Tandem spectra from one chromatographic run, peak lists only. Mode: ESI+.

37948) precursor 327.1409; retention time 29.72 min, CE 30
strong (>30%): 53.9679 73.9311 109.1015 162.9897

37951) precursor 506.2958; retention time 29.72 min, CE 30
strong (>30%): 88.1121 97.0649 99.0438 101.0597 123.0803 275.9995
medium (5-30%): 256.1923

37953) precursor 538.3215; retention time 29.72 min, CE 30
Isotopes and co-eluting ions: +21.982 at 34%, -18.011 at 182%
strong (>30%): 72.3068 76.5693 84.4658 97.0643 119.6632 248.6508

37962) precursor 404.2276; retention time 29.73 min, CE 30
strong (>30%): 52.9838 74.0964 81.9925 84.0712 88.1120 97.0645 99.0438 191.7850

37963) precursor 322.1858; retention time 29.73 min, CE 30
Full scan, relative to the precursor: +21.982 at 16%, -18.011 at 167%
strong (>30%): 60.7760 113.0590 123.3811 141.6088 177.7959 211.6588

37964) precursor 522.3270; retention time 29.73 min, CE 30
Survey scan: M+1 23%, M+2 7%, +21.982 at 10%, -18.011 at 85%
strong (>30%): 88.1123 93.2363 108.5494 110.5407 115.0750 166.2296 282.3614

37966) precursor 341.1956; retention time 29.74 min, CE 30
strong (>30%): 69.4718 93.2769 95.0851 120.0804 140.4861 154.7113

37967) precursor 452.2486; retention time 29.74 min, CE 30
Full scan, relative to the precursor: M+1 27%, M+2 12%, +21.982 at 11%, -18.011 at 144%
strong (>30%): 65.4313 74.3794 80.1068 91.0609 97.3522 245.1203 316.5689

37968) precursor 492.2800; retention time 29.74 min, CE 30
strong (>30%): 59.0603 82.0229 88.1119 97.0653 99.0440 123.9197 360.1129

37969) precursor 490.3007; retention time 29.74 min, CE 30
strong (>30%): 59.0601 88.1122 90.4461 456.6095

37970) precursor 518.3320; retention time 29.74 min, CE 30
strong (>30%): 56.2591 71.3522 73.3347 75.9097 84.3731 88.1120 107.3071 168.6794

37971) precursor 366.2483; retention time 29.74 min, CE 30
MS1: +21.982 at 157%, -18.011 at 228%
strong (>30%): 68.4196 99.1634 142.5349 185.6106 193.7027 306.1241

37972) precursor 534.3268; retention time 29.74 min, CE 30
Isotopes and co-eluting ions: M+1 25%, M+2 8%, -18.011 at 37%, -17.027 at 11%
strong (>30%): 57.3188 74.5138 87.3256 88.1121 117.5576 179.7238 218.4577 400.2000

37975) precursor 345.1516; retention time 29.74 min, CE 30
strong (>30%): 99.0440 104.9926 216.8123 218.1580 240.9159 262.9843

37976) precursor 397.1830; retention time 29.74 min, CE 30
strong (>30%): 68.8150 101.6563 293.5065 397.1779

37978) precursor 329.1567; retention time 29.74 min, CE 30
strong (>30%): 74.9432 101.4570 255.1195 329.1580

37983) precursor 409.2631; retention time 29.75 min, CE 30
strong (>30%): 67.1106 69.1454 75.9263 116.6844 134.2774 143.2811 217.9816

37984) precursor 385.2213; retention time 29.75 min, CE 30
strong (>30%): 50.3586 60.2294 97.0644 123.0419 126.7822 185.1843 197.4427 358.4816

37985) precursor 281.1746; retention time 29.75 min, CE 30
strong (>30%): 104.9919
medium (5-30%): 50.5945 90.6398 219.6800 271.9442

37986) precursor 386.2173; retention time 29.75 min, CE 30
strong (>30%): 88.1120
medium (5-30%): 52.1398 83.2837 89.3301 96.1372 97.0642 119.0335 209.4263 295.5341

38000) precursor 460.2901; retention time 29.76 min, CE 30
strong (>30%): 88.1119 99.0434 119.0855 218.9216 243.3053 385.6546 402.2372

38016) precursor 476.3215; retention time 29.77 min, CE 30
strong (>30%): 59.0604 60.4889 68.4787 71.6785 102.1278 122.3506 224.1872

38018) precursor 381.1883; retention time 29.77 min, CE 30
strong (>30%): 115.0223 129.9628 154.1608 222.2547 381.1900

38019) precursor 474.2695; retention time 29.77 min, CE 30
strong (>30%): 58.1611 64.9104 88.1121 232.5003

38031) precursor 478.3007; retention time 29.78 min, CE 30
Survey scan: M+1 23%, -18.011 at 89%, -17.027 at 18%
strong (>30%): 59.0604 97.0641 102.1274 161.0803

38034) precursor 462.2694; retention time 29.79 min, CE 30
strong (>30%): 56.0454 88.1120 97.0645 102.1276 157.0849 169.0852

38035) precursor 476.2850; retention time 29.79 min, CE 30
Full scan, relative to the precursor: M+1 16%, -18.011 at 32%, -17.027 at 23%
strong (>30%): 74.0965 88.1122 99.0435 318.1847 350.1292

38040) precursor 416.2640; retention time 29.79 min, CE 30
strong (>30%): 88.1121 123.0793 167.8354 352.6632

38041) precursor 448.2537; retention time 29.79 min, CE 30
strong (>30%): 88.1119
medium (5-30%): 59.0603 113.0594 123.0799

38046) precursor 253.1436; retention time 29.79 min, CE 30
strong (>30%): 123.0807 149.1316 149.8206 253.1400

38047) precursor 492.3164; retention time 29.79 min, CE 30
strong (>30%): 59.0603 97.0644 131.1811 147.7518 206.6559

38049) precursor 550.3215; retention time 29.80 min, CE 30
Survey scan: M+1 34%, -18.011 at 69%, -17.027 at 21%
strong (>30%): 65.0778 77.8904 97.0648 191.9867

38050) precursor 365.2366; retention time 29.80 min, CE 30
strong (>30%): 60.8735 92.2815 92.4117 114.0723 233.2852

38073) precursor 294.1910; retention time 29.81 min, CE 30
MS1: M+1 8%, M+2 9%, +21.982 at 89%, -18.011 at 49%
strong (>30%): 66.8331 99.7050 205.3507

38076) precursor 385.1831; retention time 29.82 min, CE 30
strong (>30%): 97.0644 109.0646 123.0416

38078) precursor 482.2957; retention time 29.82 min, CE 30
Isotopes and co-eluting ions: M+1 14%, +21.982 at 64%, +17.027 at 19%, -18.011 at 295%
strong (>30%): 69.1292 70.3257 96.4584 100.5829 142.1583 158.5368 179.3450 193.5166 211.5525 267.2469 344.3196

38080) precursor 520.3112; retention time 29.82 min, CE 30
strong (>30%): 88.1119 97.0648 102.1277 491.6920

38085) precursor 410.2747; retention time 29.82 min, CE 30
strong (>30%): 58.1605 64.4347 64.8062 64.8114 97.0641 171.4420 193.5820 206.4711 231.1098 231.6465

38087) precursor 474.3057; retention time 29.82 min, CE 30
strong (>30%): 66.9060 88.1119 123.0801 305.0133

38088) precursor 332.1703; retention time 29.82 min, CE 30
strong (>30%): 56.0340 88.1122 119.8394 119.9779 169.0861 286.2647

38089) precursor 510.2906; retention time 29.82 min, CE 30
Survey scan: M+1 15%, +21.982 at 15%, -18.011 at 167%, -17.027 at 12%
strong (>30%): 67.9031 117.0591 118.8832 222.8005

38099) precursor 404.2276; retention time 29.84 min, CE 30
strong (>30%): 88.1121 98.9987 99.0441 112.9322 123.0803 225.9921 309.7162

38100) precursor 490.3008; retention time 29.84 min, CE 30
strong (>30%): 54.4679 75.7921 88.1119 90.5508 101.0594 123.0804 154.7942 162.6878

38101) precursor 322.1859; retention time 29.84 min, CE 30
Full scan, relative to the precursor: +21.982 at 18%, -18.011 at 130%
strong (>30%): 99.6431 150.5404

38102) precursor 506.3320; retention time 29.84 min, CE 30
strong (>30%): 86.0888 88.1118 97.0649 99.0434 101.0595 123.0802

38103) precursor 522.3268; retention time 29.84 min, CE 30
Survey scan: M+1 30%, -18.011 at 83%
strong (>30%): 88.1120 152.9659 199.0374 278.1656 294.7241

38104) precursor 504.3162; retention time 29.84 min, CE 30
strong (>30%): 74.0430 88.1122 99.0435 134.8531 213.9277

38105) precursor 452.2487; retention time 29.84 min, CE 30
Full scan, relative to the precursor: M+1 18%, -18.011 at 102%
strong (>30%): 53.2322 65.9139 99.0440 107.7957 109.8053 283.9636

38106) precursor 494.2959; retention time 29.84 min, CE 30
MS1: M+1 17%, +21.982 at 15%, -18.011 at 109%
strong (>30%): 56.9719 59.0605 113.8746 193.7813 345.9447 433.4596

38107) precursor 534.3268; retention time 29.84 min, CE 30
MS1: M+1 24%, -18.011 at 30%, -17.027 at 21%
strong (>30%): 82.6604 99.0443 211.2972

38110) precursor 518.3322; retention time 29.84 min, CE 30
strong (>30%): 88.1122 89.1025 319.9219 492.5560

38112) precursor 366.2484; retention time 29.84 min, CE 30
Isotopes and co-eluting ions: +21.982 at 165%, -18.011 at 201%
strong (>30%): 61.4529 76.2105 123.0806 126.3079 177.6533 313.8282

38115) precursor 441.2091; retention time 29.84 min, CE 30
strong (>30%): 97.6461 191.9986 242.0974 286.5545 292.2761

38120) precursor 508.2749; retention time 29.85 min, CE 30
strong (>30%): 88.1124 88.3783 118.0224

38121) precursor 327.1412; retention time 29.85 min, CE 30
strong (>30%): 55.3371 81.6982 118.1661 133.1713 156.3585 174.2946

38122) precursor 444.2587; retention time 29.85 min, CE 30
strong (>30%): 88.1118 102.1278 109.9710 194.0705

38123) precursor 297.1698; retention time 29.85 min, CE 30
strong (>30%): 56.3104 71.1823 82.6595 94.4313 107.0863 143.1636 190.2615 279.2335

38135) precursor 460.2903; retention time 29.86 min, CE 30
strong (>30%): 52.0807 84.0419 88.1120 102.1273 119.0855 253.7138 260.0809

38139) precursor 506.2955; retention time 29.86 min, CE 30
strong (>30%): 54.9952 68.9780 74.0961 88.1121 99.0438 101.9629 123.0799 176.9299 186.0028

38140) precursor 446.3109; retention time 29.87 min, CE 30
strong (>30%): 59.5854 68.8470 86.2465 88.1119 91.1722 102.1280 102.7297 215.6515 323.6364

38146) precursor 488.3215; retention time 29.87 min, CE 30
strong (>30%): 59.0603 88.1120 121.1023 299.1519 403.4855

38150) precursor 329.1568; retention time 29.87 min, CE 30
strong (>30%): 66.2524 72.1125 74.0966 100.3605 241.6681

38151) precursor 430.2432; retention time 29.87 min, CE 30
strong (>30%): 69.0413 88.1123 109.9945

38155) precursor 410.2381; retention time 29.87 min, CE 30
strong (>30%): 68.8951 81.9201 101.0597 130.8302 235.7733 354.2458 373.3932

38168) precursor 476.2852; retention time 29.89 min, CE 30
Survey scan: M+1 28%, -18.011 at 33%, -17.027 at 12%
strong (>30%): 74.0963 88.1121 131.8456 169.0854

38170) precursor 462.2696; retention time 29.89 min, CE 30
strong (>30%): 58.0281 88.1120 97.0646 99.0442 102.1274 115.9418 252.9538 282.0138 365.1870 366.9843

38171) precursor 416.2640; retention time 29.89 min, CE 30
strong (>30%): 88.1119 144.1294 192.9849 317.1763 346.2515

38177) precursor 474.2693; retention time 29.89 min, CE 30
strong (>30%): 51.5038 88.1120 114.7255 155.7184

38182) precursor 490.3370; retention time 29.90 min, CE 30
strong (>30%): 59.0603 88.1122
medium (5-30%): 61.2699 185.0170 196.4044 253.4815

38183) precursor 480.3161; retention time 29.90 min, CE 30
strong (>30%): 51.2437 111.4644

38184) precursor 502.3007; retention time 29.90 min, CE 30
strong (>30%): 62.9432 88.1116 97.0642 99.0449 99.9865 275.2908 335.3634 396.0808

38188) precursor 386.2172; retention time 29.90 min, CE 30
strong (>30%): 61.9089 69.0400 88.1121 97.0642 173.8444 279.1668

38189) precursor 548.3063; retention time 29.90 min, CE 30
strong (>30%): 104.4178 132.7679 162.3069 203.9200

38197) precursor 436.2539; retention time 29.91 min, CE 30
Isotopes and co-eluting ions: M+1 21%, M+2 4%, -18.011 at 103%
strong (>30%): 59.6595 67.2872 74.0966 194.4142 269.5334

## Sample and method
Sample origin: Caenorhabditis elegans
Instrument: Thermo Orbitrap ID-X Tribrid
Study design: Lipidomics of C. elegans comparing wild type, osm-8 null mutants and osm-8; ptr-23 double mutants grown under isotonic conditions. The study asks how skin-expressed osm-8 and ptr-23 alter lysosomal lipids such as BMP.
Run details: time: day 1 adult; material: whole worms (day 1 adults); genotype: osm-8(dr170) ptr-23(dr180) double mutant; medium: NGM plates with OP50, 51 mM NaCl; method: positive mode lipidomics, C18
Dataset: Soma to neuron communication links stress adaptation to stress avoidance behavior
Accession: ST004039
